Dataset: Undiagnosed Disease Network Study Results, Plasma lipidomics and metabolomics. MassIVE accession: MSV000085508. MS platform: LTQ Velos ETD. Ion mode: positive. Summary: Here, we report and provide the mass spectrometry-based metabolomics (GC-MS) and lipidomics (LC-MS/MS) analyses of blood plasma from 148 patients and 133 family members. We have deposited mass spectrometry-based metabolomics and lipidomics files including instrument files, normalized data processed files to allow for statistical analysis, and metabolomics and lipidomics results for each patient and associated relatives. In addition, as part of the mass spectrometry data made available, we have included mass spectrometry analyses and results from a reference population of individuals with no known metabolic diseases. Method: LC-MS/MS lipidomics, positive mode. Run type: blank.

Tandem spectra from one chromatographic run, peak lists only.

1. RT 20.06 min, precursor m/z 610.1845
147.0661/77,149.0453/120,221.0851/342,239.0955/67
266.9998/169,281.0517/242,285.0101/156,299.0624/97
326.9666/35,355.0707/999,400.9857/166,415.0375/108
418.9965/32

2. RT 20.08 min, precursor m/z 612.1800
147.0659/108,149.0452/174,221.0848/387,222.0850/115
223.0813/155,239.0952/75,266.9996/154,267.9996/65
268.9965/113,281.0513/207,282.0518/105,283.0486/166
285.0100/147,286.0103/55,287.0072/105,299.0620/100
301.0593/64,355.0706/658,356.0713/438,357.0684/999
400.9848/74,401.9850/72,402.9833/207,415.0367/39
416.0371/49,417.0351/133,420.9931/39,491.0552/42

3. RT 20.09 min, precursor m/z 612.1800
221.0603/60,281.0588/62,282.0782/34,283.0471/45
355.0928/845,356.1067/733,357.0631/999,371.0852/41
372.1216/40,373.0805/50,578.1586/34,579.0872/81
594.0516/35

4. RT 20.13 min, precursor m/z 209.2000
112.9997/51,123.0728/40,139.0722/169,148.9259/414
151.0163/34,153.1100/40,163.0840/66,165.0402/41
166.9225/360,167.9874/108,173.1532/57,181.0396/71
182.2123/208,191.0075/999,192.0219/90

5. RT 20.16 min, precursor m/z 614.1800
147.0660/106,149.0451/145,151.0418/92,221.0848/271
222.0850/141,223.0812/293,266.9997/81,267.9999/66
268.9962/157,281.0512/101,282.0522/97,283.0483/256
284.0491/74,285.0098/74,285.0456/74,287.0072/139
301.0596/100,355.0703/224,356.0713/300,357.0683/999
358.0682/522,359.0659/595,402.9828/155,403.9826/95
404.9806/158,417.0360/92,418.0332/61,419.0320/111

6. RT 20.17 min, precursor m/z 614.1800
220.9806/40,223.0815/37,282.9982/55,354.9827/205
356.0075/295,356.9965/999,357.9843/486,358.9663/633
373.0914/57,375.0851/44,581.0416/107,596.4747/48
597.2997/81

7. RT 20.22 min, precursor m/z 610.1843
147.0658/74,149.0451/125,221.0847/338,239.0953/64
266.9995/163,281.0514/231,285.0099/141,299.0621/97
326.9658/38,355.0704/999,400.9851/157,415.0372/106
418.9960/30

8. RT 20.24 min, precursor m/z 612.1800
147.0658/124,149.0451/176,151.0418/42,221.0848/419
222.0854/113,223.0811/144,239.0952/93,266.9995/150
268.0001/77,268.9966/129,281.0515/225,282.0520/105
283.0485/161,285.0099/158,286.0099/70,287.0069/112
299.0623/88,300.0612/51,301.0595/69,355.0705/683
356.0710/540,357.0682/999,400.9849/71,401.9854/86
402.9832/230,415.0371/51,416.0377/38,417.0363/122

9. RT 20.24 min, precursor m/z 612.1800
220.9931/44,281.0143/48,283.0873/40,355.0057/632
356.0120/422,357.0125/999,373.0305/57,579.1235/68

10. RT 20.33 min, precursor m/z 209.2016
100.1083/108,107.1183/33,110.9749/41,121.0401/103
123.0974/49,135.0054/41,136.9828/38,139.1438/275
148.9656/502,151.0026/102,161.0562/34,163.1784/79
165.1798/43,167.1061/362,168.0104/124,177.2266/43
181.0903/77,191.1805/999,192.0276/120

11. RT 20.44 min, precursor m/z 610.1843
147.0658/73,149.0450/111,221.0848/331,239.0953/60
266.9995/164,281.0511/240,283.2632/40,285.0098/149
299.0618/94,326.9680/31,355.0703/999,400.9848/175
415.0371/109

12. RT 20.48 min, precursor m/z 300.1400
110.1505/44,124.0414/40,135.9864/63,158.9794/41
166.0828/49,170.1282/56,177.0238/51,197.1131/46
212.1771/60,215.1479/76,221.1769/55,225.2503/54
226.1939/53,236.2795/68,240.1136/258,241.0155/193
243.9781/78,254.1778/138,258.0086/51,258.9105/41
264.1855/62,265.0670/161,268.2149/130,270.2316/43
270.9607/65,273.0961/49,282.1467/999,283.1129/714

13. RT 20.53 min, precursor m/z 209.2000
113.0333/58,121.0264/39,133.0435/41,135.1386/103
139.0793/220,148.9176/481,153.1268/120,163.0255/125
166.9226/421,168.0610/91,177.1577/71,181.2031/70
191.0236/999,192.0371/54

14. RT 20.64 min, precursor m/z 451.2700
94.8679/498,95.0851/757,97.0654/604,97.1009/792
109.1002/854,111.1171/822,117.9504/494,120.8962/505
123.0431/623,123.0808/729,123.1171/999,124.8870/508
151.1475/621,277.2299/555,393.1811/549,438.3416/602

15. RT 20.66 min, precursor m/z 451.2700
109.1505/51,123.0997/31,211.0894/37,268.3117/34
279.1752/33,281.2080/42,293.1537/36,321.1931/69
349.4257/35,351.3842/42,359.2143/42,362.4124/49
363.2865/64,366.3203/40,377.2303/57,387.3227/32
391.2466/157,393.0935/188,405.2113/65,410.1737/121
415.2705/169,419.3870/77,423.3103/36,432.3167/88
433.3315/999,434.2193/87,442.0794/38

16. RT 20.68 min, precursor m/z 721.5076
257.1971/96,499.3555/169,531.3840/164,559.3250/93
573.5785/84,575.3521/111,591.3944/116,607.0392/82
633.3098/164,634.5922/141,636.1143/98,637.0712/123
643.6973/86,647.4028/107,649.2625/136,658.3902/122
660.7520/157,661.5266/666,662.5729/82,663.6459/167
679.7678/94,685.4500/194,686.5803/85,688.7592/86
689.4929/229,702.7167/269,703.5475/999,704.6450/525

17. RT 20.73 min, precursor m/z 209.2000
100.0789/74,125.0531/82,135.0153/57,139.1342/201
140.0030/35,148.9752/413,150.0549/39,151.0621/140
152.1294/70,153.0426/57,163.1361/55,165.9910/68
167.0342/269,168.0211/80,173.1691/91,177.1204/86
179.0880/38,181.1266/34,182.1971/258,190.0032/42
191.0406/999,192.1065/78

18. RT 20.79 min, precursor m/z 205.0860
99.9622/64,121.1005/103,126.9970/64,135.1169/130
145.0096/81,147.0801/88,149.1317/143,159.1169/175
162.1034/87,162.1300/70,163.0754/97,163.1119/192
163.9683/142,177.1290/110,187.1127/157,205.0871/999

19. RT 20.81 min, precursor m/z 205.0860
95.0107/98,97.0121/101,104.1157/211,105.1318/180
144.9634/202,149.0577/999,149.9796/62,161.0830/179
163.0333/311,163.9621/872,172.9840/56,175.1712/60
177.2145/130,187.2426/80

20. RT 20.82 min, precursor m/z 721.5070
110.8867/344,123.0415/972,126.1113/423,133.0862/622
137.0574/714,163.0329/460,195.0993/504,197.0796/999
211.0949/759,252.8128/414,327.1742/477,385.1888/430
454.3681/430,482.7568/430,483.2389/474,551.3157/469
571.0421/516,605.3701/659,606.2241/467,640.0493/434
661.4347/757

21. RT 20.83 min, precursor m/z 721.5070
427.0347/85,515.2065/143,517.1762/152,531.1935/166
532.9698/99,574.4436/214,575.4542/111,591.2463/176
607.3015/89,616.8934/106,632.4049/91,633.4849/200
634.6599/101,643.6205/110,647.2684/258,659.5386/88
661.4440/749,662.5519/86,663.3951/234,675.6537/119
677.5314/135,685.5739/139,686.4021/84,687.4886/89
689.3705/173,702.4308/91,703.5002/999,704.6771/462

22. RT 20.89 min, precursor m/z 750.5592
439.2049/33,495.2661/538,551.3293/999,607.3917/694
663.4545/188

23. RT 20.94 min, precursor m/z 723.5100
291.1694/35,309.1846/34,311.2809/46,371.2371/32
405.3235/44,427.2225/31,457.1777/33,475.3667/34
503.3123/35,533.3022/36,535.4374/37,575.4630/37
577.3834/41,593.2442/51,607.3090/44,608.2899/79
617.3091/36,634.4153/34,635.3591/72,649.3868/52
663.3138/719,664.4113/999,665.5641/72,689.3672/45
691.3557/33,705.3044/755,706.4678/466

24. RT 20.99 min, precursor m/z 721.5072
234.2632/129,239.2297/99,255.1718/223,331.2615/163
343.1357/136,387.1879/110,431.3060/136,433.2966/267
455.5333/97,476.3239/136,505.1743/119,513.3967/156
529.0740/126,563.5151/102,575.5602/180,577.6645/126
579.7861/100,580.9323/253,603.5408/87,643.4879/247
647.8031/205,659.6225/207,661.3469/999,663.7834/219
694.5419/155,702.5459/279,703.8206/344,704.7045/426

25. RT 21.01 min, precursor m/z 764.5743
102.1276/999

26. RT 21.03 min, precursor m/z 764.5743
283.0592/88,476.1126/82,632.3600/88,634.2417/97
644.6054/122,663.2867/202,676.5890/161,679.3825/183
686.5435/121,687.8281/116,688.4978/172,689.6516/77
701.2648/238,703.1003/96,704.2859/408,705.4574/117
706.5124/304,711.7185/101,717.7455/154,727.6292/91
728.7258/159,729.5142/264,733.4127/92,734.4457/98
745.6818/789,746.5693/999,747.4990/470,748.4920/128

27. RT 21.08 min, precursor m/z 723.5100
255.0786/50,311.1544/54,390.2627/50,415.2216/46
517.1656/66,533.2911/85,589.3652/45,593.3763/97
607.2089/66,608.4318/110,617.3945/80,635.3535/84
638.3854/85,641.4854/43,649.3128/52,660.5908/51
663.1857/581,664.4584/999,665.4996/69,676.7943/57
679.4623/56,687.4746/50,688.8089/44,689.4135/49
690.9415/47,704.7488/256,705.4461/711,706.4260/762

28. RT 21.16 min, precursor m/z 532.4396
137.0807/37,345.1649/38,346.2759/49,371.2088/39
444.4667/38,447.0224/49,458.2296/36,471.2913/45
472.2462/92,473.1873/59,474.2671/76,490.7215/31
500.3858/55,503.0312/72,513.7736/49,514.4623/346
515.3756/999

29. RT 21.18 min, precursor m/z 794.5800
183.9621/85,533.0950/100,534.1279/83,551.0358/98
637.7991/106,662.4109/85,664.3287/165,685.5297/114
709.1003/200,717.8553/121,719.5290/82,727.7650/111
731.5539/89,733.4781/127,734.3831/226,735.4541/193
736.5094/158,745.3867/123,751.3910/120,757.8008/104
758.8387/129,759.7495/272,762.4805/99,764.3448/200
766.6210/114,775.6519/193,776.5270/999,777.4626/707

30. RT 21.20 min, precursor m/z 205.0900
69.0800/32,104.1173/79,109.0956/153,123.0898/72
145.1184/541,149.0164/999,164.1105/657,165.2119/37
177.0968/165

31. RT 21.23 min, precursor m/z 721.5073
209.1065/83,251.0733/77,263.1795/80,363.3199/93
397.1128/156,449.1498/110,531.2577/257,547.2382/100
559.4017/96,594.4200/81,602.4188/126,614.5067/94
627.3244/99,633.2968/141,635.8287/118,643.9196/104
647.2458/181,657.3566/79,660.4949/124,661.4628/607
663.6193/296,675.7242/87,677.3336/83,685.5082/234
702.6428/306,703.5396/968,704.7134/378,721.5181/999

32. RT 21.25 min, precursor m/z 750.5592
495.2657/600,551.3289/999,607.3917/768,663.4514/171
750.5514/52

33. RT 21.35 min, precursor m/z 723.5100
327.1708/57,336.2452/48,353.2009/69,368.9097/73
441.2874/58,475.2412/50,491.2483/50,535.1348/50
561.4261/46,593.1765/135,604.4888/59,625.7410/49
629.3635/62,635.3491/108,638.4179/69,645.4916/94
647.5327/63,649.3655/111,662.5752/105,663.4854/316
664.3792/494,665.5132/196,674.7648/102,687.5554/106
688.6053/52,704.5003/192,705.4553/979,706.4171/999

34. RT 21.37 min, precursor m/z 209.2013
97.0407/38,100.0577/122,109.1006/72,123.0653/41
133.0841/50,139.0575/313,148.9872/550,151.2001/88
153.1292/86,163.1512/119,165.1317/44,166.8993/533
167.8306/46,177.1395/103,182.0915/350,191.0394/999
191.8794/39

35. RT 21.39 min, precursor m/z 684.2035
147.0659/129,149.0452/201,207.0328/133,221.0849/406
223.0640/50,225.0434/176,239.0954/80,266.9996/108
281.0515/196,285.0100/108,299.0622/79,341.0184/999
355.0706/564,359.0289/417,400.9854/156,429.0893/347
475.0042/57

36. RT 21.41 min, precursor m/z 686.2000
147.0659/228,149.0451/374,207.0327/205,221.0848/612
222.0849/172,223.0798/185,225.0435/268,239.0955/114
266.9998/155,281.0513/233,283.0487/119,285.0103/131
299.0616/101,341.0182/999,342.0185/613,343.0160/940
355.0705/555,356.0710/319,357.0681/550,359.0289/429
360.0291/261,361.0267/416,400.9849/98,402.9833/172
429.0891/238,430.0901/175,431.0876/423,477.0026/98

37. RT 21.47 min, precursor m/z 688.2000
220.9823/33,340.9924/48,341.9697/53,342.9242/174
343.8969/64,344.9225/82,354.9763/66,355.9788/96
356.9667/232,357.9557/106,359.0515/103,428.9721/173
429.9999/272,430.9626/999,431.9967/580,432.9637/839
447.0076/34,448.1420/30,669.6453/87,670.6099/76

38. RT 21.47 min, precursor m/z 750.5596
439.2080/32,495.2662/538,551.3297/999,607.3919/712
663.4545/191,750.5543/69

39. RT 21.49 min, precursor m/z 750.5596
607.3019/108,663.3698/999,732.6475/44

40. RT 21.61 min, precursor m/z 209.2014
100.1273/189,121.0411/58,135.1230/62,139.0169/197
148.9739/639,149.8539/32,151.0978/193,152.0085/36
163.1614/60,167.0496/296,167.9750/103,181.0608/71
182.2296/350,191.0589/999,192.2378/97

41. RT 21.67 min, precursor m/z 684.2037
147.0658/131,149.0452/214,207.0326/132,221.0848/439
223.0635/48,225.0435/180,239.0954/82,266.9996/109
281.0514/171,285.0096/104,299.0627/71,341.0183/999
355.0705/599,359.0289/431,400.9853/152,429.0896/364
475.0044/67

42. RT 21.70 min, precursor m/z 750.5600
495.2632/189,551.3289/685,607.3914/999,663.4529/561

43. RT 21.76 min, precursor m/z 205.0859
95.1334/47,104.0389/37,107.1397/40,109.0578/86
134.0291/71,135.0816/59,145.0174/224,146.9712/60
148.9931/999,164.0518/507,164.9432/33,177.1605/146
186.1426/45,187.0867/317,188.0874/78,190.0022/74
197.0118/33

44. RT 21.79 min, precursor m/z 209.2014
83.1175/31,100.0666/118,109.0758/39,113.0760/78
121.1177/48,122.9639/69,133.1030/40,135.0355/62
139.0267/227,148.9820/448,151.1116/122,153.1426/151
163.1676/68,166.0411/58,166.9698/290,167.9877/86
173.1829/32,176.9889/60,181.1820/54,182.1318/520
191.1125/999

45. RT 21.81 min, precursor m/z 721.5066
515.3473/92,531.3103/121,545.4323/100,562.3885/97
575.3657/111,579.1790/91,589.3550/110,591.3032/137
614.9711/97,629.2757/118,633.4339/177,636.1113/217
641.5681/90,643.5551/110,647.4072/188,655.4554/93
658.2657/88,661.4006/999,662.5959/117,663.5034/322
671.4150/145,675.4091/180,685.6082/107,687.3661/106
689.4236/160,702.7122/323,703.6168/976,704.6448/329

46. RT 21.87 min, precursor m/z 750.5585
109.1010/31,495.2663/621,551.3290/999,607.3911/791
663.4535/216,750.5508/81

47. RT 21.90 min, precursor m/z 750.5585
607.3568/82,663.3125/999,690.5279/33,731.4592/34
732.6281/75,733.6678/38

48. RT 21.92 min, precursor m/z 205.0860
104.0759/131,105.0153/146,109.0046/31,121.0469/84
145.1331/246,148.9983/999,151.0690/35,159.1483/71
161.1395/75,163.8036/848,187.1803/292,188.1214/58

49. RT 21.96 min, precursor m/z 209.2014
113.0427/33,135.0852/70,139.1285/293,148.9824/402
151.0799/73,152.0339/72,152.9796/59,163.0414/87
167.0921/434,168.0218/65,173.1204/40,177.0921/140
181.0310/69,182.0971/407,191.0253/999,192.1169/46

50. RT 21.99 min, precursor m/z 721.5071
197.0572/85,239.2010/84,419.0947/113,465.2818/240
515.3176/73,521.6075/85,531.1748/97,551.5394/124
561.9761/75,591.3240/225,607.4899/96,609.4417/89
617.4814/77,633.4940/136,647.5949/206,657.9762/91
659.7465/76,660.5533/88,661.4108/521,662.7081/95
663.7455/270,668.5875/96,675.6118/184,685.7937/148
689.6107/105,702.9921/438,703.7480/999,704.6663/378

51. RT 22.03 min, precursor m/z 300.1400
96.9266/49,99.1303/82,113.0383/47,114.1399/150
123.0943/74,125.0698/102,152.1737/74,155.0337/62
168.1671/121,172.1407/70,182.2292/82,186.2069/100
194.1843/62,200.1020/48,235.0174/65,237.1942/87
240.1676/335,241.1387/496,242.1314/169,254.2435/166
256.1909/87,258.0812/54,259.1374/55,265.2623/166
268.2253/185,272.2350/115,282.2798/999,283.2163/598
